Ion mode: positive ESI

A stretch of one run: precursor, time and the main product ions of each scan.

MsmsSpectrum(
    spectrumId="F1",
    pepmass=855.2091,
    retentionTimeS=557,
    ions=[(190.8962,81),(223.0670,136),(261.1293,91),(299.0622,116),(355.0815,108),(357.0681,121),(371.1045,207),(372.1031,191),(431.0858,111),(445.1164,116),(447.1189,103),(505.1149,123),(516.6884,88),(526.7444,78),(578.1189,76),(840.2724,108),(852.8806,83),(855.2032,1000)]
)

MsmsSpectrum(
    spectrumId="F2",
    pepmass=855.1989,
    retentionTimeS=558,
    ions=[(190.9047,504),(217.0954,241),(255.0257,210),(258.1892,210),(284.9984,180),(321.1636,195),(335.1956,225),(356.0641,263),(357.0611,188),(358.8248,180),(360.0323,233),(371.1007,1000),(526.7339,218),(605.4135,188),(810.5343,195),(819.2726,188),(851.2473,331),(852.2490,218)]
)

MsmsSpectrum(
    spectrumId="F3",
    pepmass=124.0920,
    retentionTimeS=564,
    ions=[(83.0597,1000),(112.0377,575)]
)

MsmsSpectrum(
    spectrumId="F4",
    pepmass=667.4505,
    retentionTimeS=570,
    ions=[(142.9984,186),(162.9219,137),(167.9208,131),(233.1689,148),(284.8161,213),(291.2270,131),(337.2179,153),(353.7991,137),(387.2390,153),(409.1523,148),(452.7202,224),(453.7350,213),(497.3839,169),(611.9149,213),(656.8052,180),(664.4182,164),(665.4719,148),(667.4489,1000)]
)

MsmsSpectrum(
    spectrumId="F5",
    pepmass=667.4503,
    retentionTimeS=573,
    ions=[(97.0614,93),(133.9726,97),(225.0423,97),(231.1585,121),(232.8891,89),(260.9349,89),(287.0130,105),(328.9573,101),(342.8503,101),(346.0376,101),(357.2272,93),(410.9265,105),(441.2153,97),(522.8199,138),(662.8083,105),(665.0532,117),(665.3545,134),(667.4587,1000)]
)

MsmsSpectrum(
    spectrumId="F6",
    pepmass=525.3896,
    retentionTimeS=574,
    ions=[(87.0463,56),(188.9109,66),(190.9023,1000),(191.9044,76),(203.0693,73),(208.9075,73),(217.1122,56),(229.8975,56),(263.1665,73),(280.1628,60),(308.9851,66),(361.1366,63),(395.9446,56),(461.0116,63),(466.9698,63),(503.1874,79),(511.3393,70),(522.6046,56)]
)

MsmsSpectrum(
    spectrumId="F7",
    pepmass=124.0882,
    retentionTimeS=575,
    ions=[(83.0605,8),(84.0550,16),(124.0864,1000)]
)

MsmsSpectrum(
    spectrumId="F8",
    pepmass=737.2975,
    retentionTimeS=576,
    ions=[(89.0567,72),(210.1019,62),(243.9393,62),(350.0685,62),(368.2167,54),(399.0111,54),(447.2958,70),(457.2566,83),(535.0010,64),(545.6743,56),(569.3796,1000),(570.3199,48),(570.3997,182),(571.3834,123),(690.6770,51),(692.9240,54),(706.9546,80),(735.0307,72)]
)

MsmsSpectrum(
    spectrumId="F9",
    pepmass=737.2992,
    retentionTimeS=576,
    ions=[(133.0353,43),(365.7463,49),(457.2611,128),(460.8686,47),(533.6886,45),(569.3823,1000),(570.3816,280),(571.3862,89),(573.0787,45),(671.5302,70),(734.2159,67),(734.6174,42)]
)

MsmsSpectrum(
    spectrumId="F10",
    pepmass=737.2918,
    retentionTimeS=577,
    ions=[(237.8274,60),(323.1589,92),(327.8452,69),(458.2628,80),(468.0999,53),(526.3958,55),(565.2769,60),(567.6152,64),(569.3842,1000),(570.3830,619),(571.0778,53),(571.3868,149),(672.9972,55),(692.9243,55),(726.9805,53),(733.5135,108),(735.3239,76),(735.5593,60)]
)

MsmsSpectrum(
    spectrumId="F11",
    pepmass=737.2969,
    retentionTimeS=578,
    ions=[(134.9955,49),(173.0750,61),(179.0725,49),(190.8997,57),(211.0964,59),(214.0182,42),(237.1486,55),(381.0159,53),(404.9132,47),(421.1840,53),(458.9817,51),(547.0300,49),(569.3836,1000),(570.3826,452),(571.3897,112),(572.4660,51),(579.7997,44),(585.4527,51)]
)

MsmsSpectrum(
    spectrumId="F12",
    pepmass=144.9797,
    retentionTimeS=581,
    ions=[(98.9484,42),(121.9655,1000),(123.9536,59),(123.9704,49),(126.1291,57),(131.9612,215),(144.9819,204)]
)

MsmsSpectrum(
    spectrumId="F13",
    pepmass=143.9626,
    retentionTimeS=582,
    ions=[(88.0728,64),(121.9655,1000),(124.0661,55),(131.9586,137)]
)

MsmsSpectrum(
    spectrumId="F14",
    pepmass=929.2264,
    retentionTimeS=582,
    ions=[(149.0406,87),(285.0089,121),(299.0611,248),(342.7727,84),(355.0815,91),(356.0729,144),(360.0114,91),(371.1100,168),(372.1001,158),(373.1223,94),(403.9746,91),(445.1052,117),(447.1548,104),(775.6193,97),(781.4983,128),(843.1946,87),(884.0623,111),(929.2187,1000)]
)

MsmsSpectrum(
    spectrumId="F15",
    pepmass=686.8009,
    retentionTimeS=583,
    ions=[(119.9698,105),(162.9098,114),(175.1412,153),(190.9002,166),(199.0526,148),(215.1479,109),(231.0996,118),(244.1744,201),(249.0420,127),(348.9137,131),(352.1876,109),(380.2468,122),(412.8670,127),(547.3535,135),(640.4827,127),(674.0327,109),(683.6991,105),(686.8022,1000)]
)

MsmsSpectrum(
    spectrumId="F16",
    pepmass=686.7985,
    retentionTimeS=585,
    ions=[(143.0640,76),(173.0750,172),(185.1194,86),(190.9046,199),(253.1443,82),(264.1778,103),(355.0356,82),(371.2554,96),(409.9929,93),(413.0693,120),(518.9828,79),(520.9013,82),(536.3298,93),(582.9238,79),(622.9639,93),(675.4282,86),(682.0389,103),(686.8048,1000)]
)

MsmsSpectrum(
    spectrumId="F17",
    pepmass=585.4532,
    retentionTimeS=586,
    ions=[(90.9730,48),(123.0456,63),(192.0646,61),(239.0169,46),(239.1345,46),(248.8615,149),(254.0983,46),(317.1562,63),(415.9735,67),(417.2726,46),(418.7783,59),(418.9839,48),(449.9273,46),(546.9966,50),(559.0177,53),(569.4993,55),(583.3265,53),(585.4474,1000)]
)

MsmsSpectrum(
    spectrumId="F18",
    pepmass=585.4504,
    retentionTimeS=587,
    ions=[(80.9471,28),(82.9427,49),(132.9854,30),(135.0845,31),(173.0789,26),(179.0597,30),(184.8905,29),(208.9155,31),(210.9301,27),(237.0345,44),(255.9420,31),(309.1680,37),(353.1711,28),(416.7642,34),(427.1177,35),(497.1225,29),(542.9263,31),(585.4487,1000)]
)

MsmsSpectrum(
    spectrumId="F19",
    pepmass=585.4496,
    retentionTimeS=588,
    ions=[(80.9479,62),(82.9459,22),(173.0821,43),(190.9006,58),(208.9123,22),(248.8643,66),(249.8586,19),(251.0105,25),(257.1163,26),(283.2548,20),(377.0866,25),(426.2382,30),(520.0070,24),(529.3892,46),(540.9840,21),(557.9983,28),(575.4026,25),(585.4495,1000)]
)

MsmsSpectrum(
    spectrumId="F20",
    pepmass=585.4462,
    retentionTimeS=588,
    ions=[(90.9744,35),(123.0363,29),(129.9831,33),(190.9011,50),(191.9070,34),(208.9104,58),(248.8641,35),(266.8675,29),(314.9365,33),(333.8212,33),(335.8781,30),(414.9725,28),(417.2286,28),(529.3765,45),(537.7607,52),(557.9893,31),(559.0507,29),(585.4469,1000)]
)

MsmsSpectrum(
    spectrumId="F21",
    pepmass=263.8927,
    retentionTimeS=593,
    ions=[(118.9659,51),(195.8690,43),(203.1164,41),(217.0899,45),(257.8833,47),(261.1196,49),(262.1323,1000),(263.8895,105)]
)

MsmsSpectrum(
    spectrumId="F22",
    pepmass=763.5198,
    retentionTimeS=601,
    ions=[(101.0706,1000),(102.0796,105),(179.0706,98),(216.9219,85),(244.9870,72),(246.8889,78),(346.9872,72),(365.0954,72),(383.0091,82),(387.2362,108),(415.1789,82),(546.2292,75),(598.7131,78),(706.1414,141),(706.4519,85),(706.7925,82),(742.9626,75),(752.9772,98)]
)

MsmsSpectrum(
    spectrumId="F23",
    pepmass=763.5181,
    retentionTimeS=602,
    ions=[(101.0695,1000),(107.9673,82),(163.9035,63),(218.9165,91),(266.1146,60),(314.9769,66),(515.3555,63),(525.3809,72),(576.8543,72),(582.8429,69),(593.1021,94),(597.0325,104),(665.3148,69),(697.9739,63),(705.9219,79),(719.0294,88),(740.8861,79),(743.4292,104)]
)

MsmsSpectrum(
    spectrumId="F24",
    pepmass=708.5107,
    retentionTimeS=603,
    ions=[(81.0331,67),(327.0773,78),(383.1457,124),(439.2080,195),(440.2150,82),(495.2697,283),(496.2669,80),(551.3236,329),(552.2805,65),(552.3238,136),(553.3289,82),(608.4044,109),(663.4569,287),(664.4641,105),(706.1479,415),(706.4835,1000),(706.8201,633),(708.5057,134)]
)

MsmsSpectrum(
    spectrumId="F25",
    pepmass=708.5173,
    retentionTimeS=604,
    ions=[(383.1417,98),(439.2007,256),(440.2116,158),(495.2599,238),(496.2689,155),(551.3337,195),(552.3279,170),(607.3754,183),(607.3983,188),(663.4468,446),(663.4877,326),(664.4543,514),(705.7928,135),(706.1524,559),(706.4819,1000),(706.8161,323),(706.9993,100),(708.5095,298)]
)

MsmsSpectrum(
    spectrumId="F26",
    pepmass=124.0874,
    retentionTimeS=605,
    ions=[(82.0623,8),(124.0864,1000)]
)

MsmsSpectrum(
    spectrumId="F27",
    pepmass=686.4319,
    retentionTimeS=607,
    ions=[(90.9769,11),(118.9693,13),(225.0450,15),(243.0529,12),(268.0818,11),(276.9536,13),(326.1461,11),(483.0435,11),(619.0364,15),(630.4978,15),(645.0104,14),(674.2104,12),(683.6677,11),(684.2214,11),(684.4567,13),(686.4401,1000)]
)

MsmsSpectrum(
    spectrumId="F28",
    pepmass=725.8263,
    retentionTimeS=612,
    ions=[(177.1090,72),(291.1822,75),(311.0098,119),(392.9644,83),(409.2461,86),(495.2498,86),(511.2657,75),(608.4022,72),(663.4517,72),(664.4536,81),(683.0236,78),(685.4322,1000),(685.5336,81),(686.1682,94),(686.4457,250),(687.4398,128),(723.1563,75),(725.8345,317)]
)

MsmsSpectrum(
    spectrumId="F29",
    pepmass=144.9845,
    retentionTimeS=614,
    ions=[(121.9658,1000),(123.9646,55),(131.9649,140),(144.9821,378)]
)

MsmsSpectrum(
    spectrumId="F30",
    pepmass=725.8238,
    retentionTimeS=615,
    ions=[(189.0109,124),(220.0615,120),(226.9516,127),(252.8871,82),(315.0357,100),(329.1979,251),(340.8986,100),(349.1672,89),(356.0695,117),(375.0285,100),(443.2327,86),(556.9883,117),(659.5640,86),(685.4398,1000),(686.4373,429),(705.5256,117),(722.1622,113),(724.1851,110)]
)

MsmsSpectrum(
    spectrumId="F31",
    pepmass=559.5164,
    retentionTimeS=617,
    ions=[(90.9755,22),(184.8841,22),(197.9723,21),(222.9880,27),(226.9425,24),(226.9674,30),(254.9856,22),(325.1717,30),(336.8092,24),(343.7743,23),(352.1729,27),(478.5064,24),(494.9528,22),(498.9341,23),(510.9501,23),(540.0170,25),(557.5049,25),(559.5215,1000)]
)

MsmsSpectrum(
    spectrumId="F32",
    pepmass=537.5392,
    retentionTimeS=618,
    ions=[(176.0391,53),(217.1322,55),(230.0129,66),(238.0067,57),(239.1215,59),(245.1137,66),(267.1559,73),(281.2969,77),(282.2795,1000),(283.2856,209),(285.1246,53),(285.2206,70),(299.3185,66),(300.3073,57),(381.8015,110),(518.8839,53),(535.4957,64),(537.5379,377)]
)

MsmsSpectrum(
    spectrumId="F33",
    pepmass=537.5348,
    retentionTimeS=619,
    ions=[(80.9476,82),(161.0126,51),(186.0886,53),(191.9082,57),(226.8959,86),(258.9114,64),(269.8249,51),(281.2928,156),(282.2815,1000),(283.2755,172),(299.3080,242),(328.3350,51),(458.0374,62),(471.7870,78),(477.3163,55),(489.7999,66),(490.8861,62),(537.5402,969)]
)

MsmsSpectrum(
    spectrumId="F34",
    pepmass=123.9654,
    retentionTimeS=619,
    ions=[(83.0602,1000),(84.0441,400),(115.9641,250)]
)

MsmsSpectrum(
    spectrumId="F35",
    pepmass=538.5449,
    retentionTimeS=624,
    ions=[(158.9659,115),(173.0763,87),(181.0843,87),(254.2478,84),(281.2980,209),(282.2801,1000),(282.3123,376),(283.2640,129),(295.8148,94),(299.3010,237),(300.3102,164),(310.3206,104),(370.9931,146),(371.1387,94),(381.8123,91),(521.8200,104),(536.9655,125),(538.5428,345)]
)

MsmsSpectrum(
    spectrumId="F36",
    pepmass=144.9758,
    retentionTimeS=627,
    ions=[(121.9657,1000),(123.9647,109),(131.9606,99)]
)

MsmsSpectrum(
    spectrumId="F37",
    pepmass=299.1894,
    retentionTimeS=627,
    ions=[(90.9750,500),(133.0895,404),(184.8824,692),(230.8757,327),(253.1729,1000),(254.8851,577),(255.1375,423),(283.1845,904)]
)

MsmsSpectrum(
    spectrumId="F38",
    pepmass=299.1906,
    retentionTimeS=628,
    ions=[(80.9430,248),(90.9787,400),(95.0569,200),(159.0856,267),(162.9994,210),(188.1276,152),(217.8683,190),(234.0262,210),(242.0982,295),(243.8636,210),(253.1749,1000),(254.0391,210)]
)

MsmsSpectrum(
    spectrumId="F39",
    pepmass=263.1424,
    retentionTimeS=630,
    ions=[(122.0550,124),(152.1129,98),(179.9806,149),(204.9859,119),(211.8853,98),(218.1199,165),(220.1176,149),(228.8714,129),(236.8881,88),(251.9100,129),(261.1287,1000)]
)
